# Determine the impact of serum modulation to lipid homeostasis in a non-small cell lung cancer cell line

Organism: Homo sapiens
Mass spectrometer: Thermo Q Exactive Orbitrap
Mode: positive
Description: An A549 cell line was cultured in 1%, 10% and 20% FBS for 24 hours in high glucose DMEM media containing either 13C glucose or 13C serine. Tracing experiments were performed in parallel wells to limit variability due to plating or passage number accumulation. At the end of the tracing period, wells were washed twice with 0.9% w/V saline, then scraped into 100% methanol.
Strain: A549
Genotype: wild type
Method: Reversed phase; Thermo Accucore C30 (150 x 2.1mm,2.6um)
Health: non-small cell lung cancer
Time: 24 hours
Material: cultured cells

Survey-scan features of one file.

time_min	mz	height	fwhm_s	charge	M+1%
26.61	1037.921	4.4e5	7	1	75
26.61	1036.922	1.2e5	15	-	-
26.61	1034.910	1.2e5	9	-	-
26.68	1067.958	3.0e5	9	-	-
26.68	867.847	2.3e5	9	1	59
26.68	1011.905	1.3e5	10	1	81
26.68	1070.967	1.1e5	25	1	104
26.69	1066.954	1.9e5	10	-	-
26.69	1016.923	1.1e5	7	1	95
26.70	864.838	2.3e5	9	1	56
26.72	1019.932	1.2e5	7	1	78
26.74	680.632	3.4e5	7	1	55
26.74	994.877	1.2e5	8	-	-
26.76	989.920	1.1e6	10	1	75
26.76	993.933	5.8e5	13	1	55
26.76	986.910	4.2e5	11	1	76
26.76	556.173	1.9e5	903	-	-
26.76	1333.321	1.8e5	5	1	88
26.76	791.591	1.2e5	42	-	-
26.76	996.883	1.1e5	9	1	51
26.77	1331.232	2.1e5	7	1	113
26.77	996.943	1.9e5	17	-	-
26.77	998.950	1.3e5	20	-	-
26.78	696.666	2.1e5	6	1	68
26.78	999.953	1.7e5	22	1	59
26.78	838.821	1.4e5	7	1	66
26.79	910.257	1.1e5	52	-	-
26.79	847.852	1.1e5	6	1	70
26.80	689.562	2.8e5	11	-	-
26.80	594.160	2.4e5	504	-	-
26.80	1293.217	1.9e5	6	1	98
26.80	1330.266	1.9e5	5	-	-
26.80	1341.165	1.8e5	8	-	-
26.80	841.832	1.6e5	7	1	69
26.80	979.957	1.5e5	10	-	-
26.80	1332.279	1.2e5	5	-	-
26.80	1331.079	1.2e5	9	1	115
26.80	615.449	1.1e5	123	-	-
26.80	243.210	1.1e5	9	-	-
26.81	995.940	3.2e5	14	-	-
26.81	676.660	2.7e5	7	-	-
26.81	677.663	2.0e5	9	-	-
26.81	257.226	1.2e5	7	-	-
26.81	287.273	1.1e5	5	-	-
26.82	971.931	6.8e5	10	1	62
26.82	675.595	3.5e5	10	1	25
26.82	674.652	3.4e5	7	1	35
26.82	678.666	2.3e5	9	1	49
26.82	763.415	1.2e5	20	-	-
26.83	960.894	4.8e5	9	1	73
26.83	1329.267	2.3e5	4	-	-
26.83	997.946	2.3e5	16	-	-
26.83	1340.161	1.8e5	7	-	-
26.83	690.565	1.8e5	10	-	-
26.83	988.943	1.4e5	9	-	-
26.83	1342.167	1.2e5	5	-	-
26.84	967.918	8.9e5	10	1	65
26.84	975.945	4.6e5	10	1	58
26.84	356.068	1.7e5	877	-	-
26.85	1345.248	4.6e5	7	1	109
26.85	1331.274	1.7e5	6	-	-
26.85	1093.973	1.6e5	8	1	73
26.85	1091.966	1.3e5	7	1	79
26.86	697.658	1.9e5	8	1	53
26.86	1029.838	1.1e5	10	-	-
26.86	1016.937	1.9e5	17	-	-
26.86	1021.953	1.1e5	20	-	-
26.87	399.250	1.4e5	570	-	-
26.89	1371.263	1.7e5	7	1	107
26.89	1020.951	1.1e5	22	-	-
26.90	1018.945	1.6e5	21	-	-
26.91	953.943	1.3e5	17	-	-
26.92	1015.935	2.4e5	16	-	-
26.94	725.620	1.6e5	8	1	53
26.94	1019.948	1.5e5	23	-	-
26.95	1017.941	2.2e5	17	-	-
26.95	1014.927	1.1e5	18	-	-
26.97	944.912	2.1e5	17	-	-
27.00	683.653	1.1e5	6	-	-
27.01	939.896	5.4e5	12	1	54
27.01	945.916	3.3e5	17	1	70
27.02	1293.217	5.3e5	8	1	100
27.02	937.890	4.4e5	14	1	78
27.02	949.929	2.8e5	16	1	49
27.02	934.879	1.7e5	15	1	73
27.04	941.902	3.5e5	19	1	70
27.05	746.681	6.2e5	8	1	54
27.05	1272.157	4.6e5	7	1	106
27.05	650.645	2.7e5	7	1	51
27.05	646.631	2.0e5	8	1	58
27.05	750.693	2.0e5	9	1	41
27.05	951.936	1.7e5	18	-	-
27.05	1250.175	1.6e5	5	1	107
27.06	647.573	7.6e5	8	1	50
27.06	1273.221	3.8e5	6	1	78
27.07	648.638	2.6e5	8	1	40
27.08	952.938	1.2e5	16	-	-
27.09	908.864	7.0e5	9	1	66
27.09	919.900	1.4e5	9	-	-
27.10	776.709	5.5e5	8	-	-
27.11	921.907	1.3e5	9	1	58
27.11	779.657	1.1e5	6	-	-
27.13	777.713	2.4e5	8	1	57
27.13	913.879	1.1e5	9	-	-
27.13	777.652	1.1e5	8	-	-
27.13	917.894	1.1e5	8	1	61
27.14	923.914	1.1e5	8	-	-
27.14	915.886	1.1e5	7	-	-
27.16	1007.949	1.1e5	11	-	-
27.17	1003.936	1.6e5	8	1	77
27.20	324.201	2.3e5	980	-	-
27.21	977.920	1.5e5	11	1	82
27.22	979.927	1.7e5	10	1	65
27.22	1071.976	1.2e5	16	1	62
27.27	656.633	4.3e5	8	1	44
27.28	684.655	1.2e5	8	-	-
27.31	682.649	4.1e5	9	1	51
27.37	798.712	2.1e5	8	1	63
27.37	802.725	1.3e5	8	1	52
27.47	1067.958	3.9e5	8	-	-
27.47	1070.968	1.7e5	8	1	99
27.50	1065.951	3.5e5	8	1	75
27.50	1069.965	3.0e5	8	-	-
27.50	1068.961	2.4e5	9	-	-
27.50	1062.941	1.1e5	8	1	94
27.52	1073.979	1.2e5	10	-	-
27.54	1044.956	1.3e5	13	-	-
27.56	1041.945	1.8e5	8	-	-
27.56	1039.936	1.4e5	8	-	-
27.57	1018.955	5.4e5	9	-	-
27.57	1045.960	1.4e5	13	1	81
27.58	1019.958	7.7e5	9	1	59
27.58	1014.941	3.1e5	9	1	81
27.58	656.633	2.3e5	8	1	53
27.58	1049.969	1.1e5	7	1	92
27.60	1017.952	7.3e5	9	-	-
27.60	1043.955	1.4e5	14	-	-
27.60	1040.940	1.1e5	6	-	-
27.61	1025.977	1.4e5	13	1	70
27.61	922.879	1.2e5	12	1	64
27.62	621.598	1.1e5	438	-	-
27.63	999.963	5.3e5	8	1	63
27.64	991.936	9.5e5	9	1	73
27.64	995.949	7.6e5	17	1	69
27.64	988.926	3.4e5	18	1	70
27.65	1003.976	3.5e5	10	1	59
27.68	696.758	1.1e5	25	-	-
27.79	1071.981	2.2e5	9	1	54
27.80	1067.967	2.3e5	8	1	67
27.81	701.620	2.0e5	8	1	62
27.83	370.354	3.9e5	10	1	16
27.85	722.680	2.9e5	8	1	49
27.85	1045.967	1.1e5	19	-	-
27.88	748.696	5.0e5	8	-	-
27.88	750.703	4.4e5	8	1	47
27.88	1043.961	1.2e5	19	1	61
27.89	971.941	4.1e5	12	1	70
27.91	967.927	5.9e5	10	1	66
27.91	965.920	5.3e5	10	1	78
27.91	977.960	3.3e5	11	1	62
27.91	749.699	2.5e5	9	-	-
27.91	981.974	1.7e5	12	1	50
27.93	973.947	4.3e5	10	1	69
27.93	962.911	2.1e5	10	1	67
27.94	970.936	3.3e5	11	-	-
27.94	1093.981	1.1e5	8	1	67
27.95	774.712	2.9e5	9	1	58
27.98	778.725	1.3e5	11	1	52
28.02	949.939	1.6e5	8	1	53
28.02	943.917	1.1e5	9	1	82
28.04	936.895	2.3e5	10	1	77
28.04	802.734	1.3e5	10	-	-
28.05	939.905	1.1e5	8	1	65
28.05	947.931	1.1e5	9	-	-
28.07	800.727	1.8e5	9	1	63
28.10	1323.263	2.0e5	6	1	92
28.13	675.604	2.9e5	8	1	51
28.16	267.171	2.2e5	684	-	-
28.16	248.058	1.2e5	615	-	-
28.18	950.910	1.1e5	28	1	68
28.24	1007.957	1.1e5	11	-	-
28.29	1005.952	1.3e5	10	1	69
28.31	979.936	1.3e5	8	-	-
28.35	1071.988	1.4e5	9	1	68
28.36	981.943	1.3e5	9	1	68
28.36	985.956	1.1e5	7	-	-
28.37	1049.994	1.1e5	10	-	-
28.38	1045.980	1.4e5	9	-	-
28.40	1047.987	1.7e5	9	-	-
28.45	299.061	5.5e5	898	-	-
28.46	329.211	1.3e5	575	-	-
28.56	532.439	1.3e5	534	-	-
28.60	750.711	1.7e5	9	1	63
28.64	1186.288	1.1e5	198	-	-
28.68	1027.993	1.8e5	8	1	55
28.69	1021.973	5.4e5	9	1	62
28.70	1019.967	4.7e5	10	1	85
28.70	1016.956	2.1e5	9	1	78
28.70	1032.007	1.2e5	9	1	59
28.71	1025.987	2.6e5	9	1	75
28.77	1009.001	1.2e5	9	-	-
28.78	990.941	2.2e5	10	1	70
28.79	995.958	5.9e5	9	1	65
28.79	999.971	4.9e5	9	1	67
28.79	993.951	4.9e5	9	1	79
28.79	1003.985	4.1e5	9	1	63
28.79	1010.005	2.0e5	8	1	56
28.80	1007.998	2.5e5	9	-	-
28.81	724.696	4.8e5	8	1	63
28.81	728.709	1.7e5	9	1	43
28.81	582.563	1.4e5	553	-	-
28.81	344.225	1.4e5	370	-	-
28.82	369.351	6.3e5	10	1	27
28.84	780.740	1.5e5	8	1	56
28.84	752.718	1.4e5	8	-	-
28.87	776.727	3.6e5	8	1	67
28.90	967.936	1.2e5	8	1	59
28.91	964.926	1.6e5	10	1	66
28.91	973.956	1.3e5	8	-	-
28.91	979.976	1.3e5	8	1	59
28.91	975.962	1.2e5	8	-	-
28.92	977.969	1.2e5	8	-	-
28.95	602.589	1.6e5	437	-	-
28.99	1292.311	1.1e5	243	-	-
29.04	546.528	2.6e5	403	-	-
29.07	588.316	1.2e5	224	-	-
29.31	332.119	1.6e5	436	-	-
29.34	301.179	1.3e5	559	-	-
29.46	630.331	1.8e5	343	-	-
29.46	554.533	1.6e5	417	-	-
29.47	665.460	1.1e5	307	-	-
29.49	482.447	1.2e5	316	-	-
29.50	341.304	1.2e5	500	-	-
29.51	630.622	1.2e5	444	-	-
29.58	778.743	3.3e5	8	1	65
29.58	782.756	1.5e5	8	1	53
29.58	1100.274	1.4e5	392	-	-
29.61	1024.992	1.4e5	9	-	-
29.61	253.195	1.1e5	385	-	-
29.62	1025.995	1.7e5	9	1	68
29.62	371.162	1.6e5	557	-	-
29.62	269.153	1.6e5	591	-	-
29.62	1021.983	1.5e5	9	-	-
29.62	538.145	1.4e5	560	-	-
29.62	547.531	1.1e5	252	-	-
29.64	1023.989	1.8e5	10	-	-
29.65	593.569	1.6e5	408	-	-
29.65	1028.003	1.4e5	9	1	60
29.65	1022.986	1.2e5	10	-	-
29.69	297.082	6.9e5	913	-	-
29.69	225.043	6.5e5	818	-	-
29.69	389.111	3.8e5	894	-	-
29.69	780.211	2.1e5	424	-	-
29.69	227.022	1.7e5	597	-	-
29.70	518.496	1.6e5	398	-	-
29.72	287.079	2.0e5	484	-	-
29.74	716.199	2.0e5	491	-	-
29.77	481.443	3.4e5	508	-	-
29.77	209.081	1.7e5	810	-	-
29.80	757.744	1.6e5	9	-	-
29.80	757.683	1.4e5	8	1	63
29.81	369.351	7.3e5	9	1	26
29.83	756.740	3.7e5	9	-	-
29.85	610.595	1.1e5	409	-	-
29.89	299.200	2.3e5	424	-	-
29.92	972.249	1.6e5	349	-	-
29.92	477.464	1.1e5	310	-	-
29.95	355.368	1.3e5	528	-	-
29.97	269.069	1.2e5	551	-	-
30.00	250.086	3.1e5	582	-	-
30.01	285.184	2.6e5	603	-	-
30.01	465.448	1.1e5	262	-	-
30.01	311.164	1.1e5	521	-	-
30.03	463.130	2.8e5	907	-	-
30.03	315.195	2.2e5	521	-	-
30.03	510.478	1.7e5	343	-	-
30.04	574.558	1.9e5	473	-	-
30.06	224.063	1.6e5	569	-	-
30.06	357.146	1.3e5	430	-	-
30.11	313.179	1.2e5	514	-	-
30.15	338.253	2.9e5	983	-	-
30.15	324.237	1.1e5	478	-	-
30.18	394.196	1.2e5	340	-	-
30.19	480.157	4.4e5	868	-	-
30.22	465.216	1.2e5	589	-	-
30.23	844.224	2.1e5	449	-	-
30.27	419.315	1.2e5	529	-	-
30.32	369.351	1.1e5	15	-	-
30.36	908.235	1.8e5	216	-	-
30.43	292.133	1.8e5	511	-	-
30.44	396.295	3.2e5	987	-	-
30.45	509.475	4.7e5	504	-	-
30.45	652.187	1.8e5	455	-	-
30.57	271.169	4.7e5	596	-	-
30.58	223.096	2.2e5	626	-	-
30.58	310.143	1.8e5	557	-	-
30.58	481.156	1.4e5	564	-	-
30.59	538.509	1.3e5	241	-	-
30.75	515.289	5.2e5	982	-	-
30.75	512.416	1.6e5	759	-	-
30.75	537.536	1.4e5	544	-	-
30.75	588.353	1.3e5	576	-	-
30.78	1250.301	1.4e5	228	-	-
30.87	483.459	2.3e5	369	-	-
30.89	511.490	2.9e5	339	-	-
30.89	785.776	1.6e5	10	-	-
30.90	780.759	5.6e5	9	1	65
30.90	786.779	1.6e5	10	-	-
30.91	369.351	4.2e5	10	1	28
30.92	394.196	1.2e5	231	-	-
30.93	784.772	2.8e5	10	-	-
31.00	417.729	2.2e5	225	-	-
31.05	520.395	1.1e5	58	-	-
31.12	342.107	1.8e5	780	-	-
31.13	289.058	1.2e5	500	-	-
31.15	539.522	2.1e5	345	-	-
31.16	1378.325	1.1e5	263	-	-
31.19	341.108	1.1e6	896	-	-
31.19	393.194	9.9e5	968	-	-
31.19	287.200	1.5e5	562	-	-
31.19	240.232	1.1e5	545	-	-
31.25	450.233	1.1e5	553	-	-
31.25	554.176	7.7e5	966	-	-
31.25	525.274	2.2e5	844	-	-
31.25	371.326	1.7e5	588	-	-
31.28	1314.313	1.4e5	242	-	-
31.32	1164.286	1.1e5	342	-	-
31.34	285.100	2.4e5	524	-	-
31.41	338.144	1.8e5	892	-	-
31.47	369.351	1.4e5	9	-	-
31.61	1036.261	1.4e5	472	-	-
31.65	372.100	2.4e5	844	-	-
31.79	271.205	1.7e5	413	-	-
32.10	283.121	2.0e5	548	-	-
32.10	406.138	1.9e5	843	-	-
32.11	1280.350	1.1e5	91	-	-
32.21	555.176	2.8e5	856	-	-
32.22	493.480	1.2e5	289	-	-
32.23	269.189	1.6e5	563	-	-
32.50	567.554	1.1e5	305	-	-
32.53	417.228	5.6e5	931	-	-
32.53	281.051	2.2e5	826	-	-
32.56	232.075	3.2e5	569	-	-
32.59	283.169	1.2e5	522	-	-
32.72	223.063	1.0e6	873	-	-
32.76	236.113	7.1e5	922	-	-
32.76	279.159	3.4e5	913	-	-
32.76	338.180	2.4e5	914	-	-
32.76	541.291	1.3e5	169	-	-
32.77	379.237	7.8e5	789	-	-
32.86	357.066	1.2e5	119	-	-
32.88	343.105	1.4e5	564	-	-
32.90	500.379	6.7e5	986	-	-
32.96	380.241	2.0e5	426	-	-
33.08	523.452	1.8e5	378	-	-
33.10	1352.371	1.4e5	189	-	-
33.11	496.275	1.1e5	597	-	-
33.14	388.393	1.8e5	753	-	-
33.24	298.081	1.3e5	571	-	-
33.31	381.297	1.2e5	245	-	-
33.44	551.483	2.2e5	403	1	39
33.50	579.514	1.7e5	382	-	-
33.51	300.061	1.1e5	87	-	-
33.63	586.270	7.8e5	970	-	-
33.66	1015.180	1.2e5	108	-	-
33.73	951.168	1.1e5	101	-	-
33.74	369.428	1.1e5	235	-	-
33.81	1079.192	1.1e5	81	-	-
33.89	203.052	1.7e5	63	-	-
33.91	360.323	4.1e5	362	-	-
33.91	254.161	2.9e5	227	-	-
33.95	630.331	1.3e5	43	-	-
33.98	368.425	3.9e5	402	-	-
34.03	337.074	2.4e5	96	-	-
34.03	685.435	1.4e5	171	-	-
34.05	327.141	1.1e5	100	-	-
34.12	384.193	1.8e5	108	-	-
34.22	240.109	8.4e5	66	-	-
34.22	646.275	1.2e5	54	-	-
34.22	341.028	1.1e5	61	-	-
34.24	241.101	4.7e5	61	-	-
34.24	343.136	1.3e5	64	-	-
34.34	262.091	2.1e5	60	-	-
34.38	299.043	2.7e5	64	-	-
34.43	329.156	1.2e5	89	-	-
34.53	645.272	3.7e5	47	-	-
34.56	360.149	2.3e5	50	-	-
34.56	299.065	1.1e5	43	-	-
34.57	351.057	1.4e5	46	-	-
34.58	284.073	1.8e5	66	-	-
34.59	365.105	8.4e5	56	-	-
34.60	277.061	1.2e5	64	-	-
34.61	411.093	2.6e5	77	-	-
34.65	277.082	3.8e5	54	-	-
34.65	591.224	1.9e5	71	-	-
34.67	419.044	1.6e5	41	-	-
34.68	301.140	1.3e5	44	-	-
34.69	271.115	2.1e5	77	-	-
34.72	256.104	1.2e5	52	-	-
34.73	519.241	1.8e5	57	-	-
